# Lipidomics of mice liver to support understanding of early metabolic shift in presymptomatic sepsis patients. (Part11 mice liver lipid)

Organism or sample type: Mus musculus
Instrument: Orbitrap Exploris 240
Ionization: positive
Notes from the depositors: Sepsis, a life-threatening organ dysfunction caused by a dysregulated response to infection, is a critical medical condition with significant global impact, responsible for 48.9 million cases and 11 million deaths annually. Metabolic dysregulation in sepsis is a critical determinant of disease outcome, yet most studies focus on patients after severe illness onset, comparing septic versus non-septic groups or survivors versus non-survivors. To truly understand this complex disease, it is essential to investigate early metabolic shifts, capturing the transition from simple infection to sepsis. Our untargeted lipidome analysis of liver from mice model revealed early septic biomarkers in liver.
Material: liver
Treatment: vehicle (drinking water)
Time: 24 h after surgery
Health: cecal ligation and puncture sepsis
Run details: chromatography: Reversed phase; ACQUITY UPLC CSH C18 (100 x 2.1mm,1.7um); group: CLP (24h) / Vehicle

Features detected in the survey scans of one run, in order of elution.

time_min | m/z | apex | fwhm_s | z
10.92 | 782.504 | 3.0e5 | 11 | -
10.92 | 850.571 | 2.6e5 | 9 | 1
10.92 | 912.457 | 1.6e5 | 11 | 1
10.93 | 794.607 | 5.6e5 | 10 | 1
10.94 | 850.488 | 3.5e5 | 13 | -
10.96 | 752.559 | 8.8e5 | 11 | 1
11.01 | 776.559 | 1.3e6 | 11 | 1
11.01 | 771.572 | 3.5e5 | 13 | -
11.01 | 839.633 | 3.2e5 | 22 | 1
11.03 | 748.612 | 1.8e5 | 18 | -
11.06 | 670.188 | 2.7e5 | 10 | -
11.09 | 214.918 | 2.7e5 | 159 | -
11.09 | 671.188 | 2.0e5 | 9 | -
11.09 | 774.253 | 1.3e5 | 11 | 1
11.10 | 672.186 | 1.5e5 | 9 | 1
11.10 | 968.205 | 1.4e5 | 10 | -
11.11 | 1100.266 | 1.4e5 | 22 | -
11.13 | 969.206 | 1.3e5 | 10 | 1
11.14 | 1044.204 | 4.2e5 | 28 | 1
11.14 | 1101.264 | 1.4e5 | 22 | 1
11.20 | 806.569 | 4.3e5 | 13 | 1
11.21 | 800.617 | 1.2e6 | 16 | 1
11.24 | 540.453 | 3.7e5 | 14 | 1
11.28 | 282.905 | 3.5e5 | 154 | -
11.29 | 778.577 | 1.9e5 | 28 | 1
11.39 | 862.251 | 3.1e5 | 11 | -
11.39 | 863.252 | 2.8e5 | 11 | 1
11.39 | 855.150 | 1.8e5 | 10 | 1
11.42 | 712.289 | 2.2e5 | 10 | 1
11.46 | 772.621 | 1.4e5 | 20 | 1
11.52 | 862.633 | 2.0e5 | 13 | 1
11.53 | 686.572 | 1.3e6 | 11 | 1
11.54 | 664.499 | 1.3e6 | 11 | -
11.54 | 680.474 | 1.0e6 | 11 | 1
11.54 | 700.588 | 5.1e5 | 10 | 1
11.54 | 796.622 | 5.1e5 | 15 | 1
11.56 | 984.236 | 1.6e5 | 12 | 1
11.57 | 782.569 | 6.0e5 | 14 | 1
11.57 | 665.503 | 3.6e5 | 11 | 1
11.57 | 999.636 | 1.5e5 | 11 | -
